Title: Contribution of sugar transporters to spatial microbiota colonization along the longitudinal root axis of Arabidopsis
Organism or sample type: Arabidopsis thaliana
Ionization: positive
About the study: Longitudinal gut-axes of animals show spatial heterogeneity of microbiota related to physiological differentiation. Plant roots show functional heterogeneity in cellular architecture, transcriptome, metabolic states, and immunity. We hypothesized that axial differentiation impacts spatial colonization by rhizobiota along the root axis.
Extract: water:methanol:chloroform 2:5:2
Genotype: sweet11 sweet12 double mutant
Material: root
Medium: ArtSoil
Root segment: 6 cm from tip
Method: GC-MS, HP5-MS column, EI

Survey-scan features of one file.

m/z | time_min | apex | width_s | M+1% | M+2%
112.0 | 5.93 | 2.7e3 | 2 | - | -
96.0 | 5.93 | 2.4e3 | 4 | - | -
83.0 | 5.93 | 2.0e3 | 2 | - | -
95.0 | 5.93 | 1.8e3 | 2 | - | -
92.0 | 5.93 | 1.6e3 | 2 | - | -
65.0 | 5.93 | 1.3e3 | 3 | - | -
189.0 | 5.96 | 3.9e3 | 1 | - | -
279.1 | 5.96 | 8.1e3 | 1 | 31 | -
192.9 | 5.96 | 4.4e3 | 2 | 21 | 9
246.9 | 5.96 | 4.2e3 | 1 | 27 | -
265.0 | 5.96 | 2.6e3 | 2 | 24 | 27
176.9 | 5.96 | 2.5e3 | 2 | - | -
249.0 | 5.96 | 1.4e3 | 2 | 20 | -
210.9 | 5.96 | 1.4e3 | 1 | - | -
176.1 | 5.96 | 1.3e3 | 2 | - | -
263.0 | 5.96 | 3.0e3 | 1 | 26 | -
205.0 | 5.96 | 1.4e3 | 2 | - | -
190.0 | 5.96 | 1.3e3 | 1 | - | -
89.0 | 5.97 | 1.9e3 | 2 | - | -
115.0 | 5.98 | 3.6e3 | 3 | - | -
113.1 | 5.99 | 3.5e3 | 2 | - | -
87.0 | 5.99 | 3.0e3 | 3 | - | -
171.1 | 5.99 | 3.8e3 | 1 | 14 | -
97.0 | 5.99 | 3.3e3 | 2 | - | -
146.0 | 6.01 | 2.5e3 | 3 | - | -
229.0 | 6.04 | 1.8e3 | 1 | - | -
99.0 | 6.06 | 1.6e3 | 3 | - | -
174.0 | 6.06 | 9.2e3 | 1 | 17 | 9
115.0 | 6.06 | 2.6e3 | 2 | - | -
89.0 | 6.07 | 2.5e3 | 2 | - | -
228.0 | 6.07 | 5.1e3 | 2 | - | -
97.0 | 6.10 | 4.7e3 | 2 | - | -
128.0 | 6.10 | 4.3e3 | 2 | - | -
95.0 | 6.10 | 1.6e3 | 2 | - | -
129.0 | 6.10 | 1.5e3 | 3 | - | -
166.0 | 6.12 | 2.0e3 | 1 | - | -
151.0 | 6.12 | 6.8e3 | 1 | 16 | -
84.0 | 6.13 | 1.8e3 | 2 | - | -
71.0 | 6.13 | 5.3e3 | 2 | - | -
85.1 | 6.13 | 4.2e3 | 2 | - | -
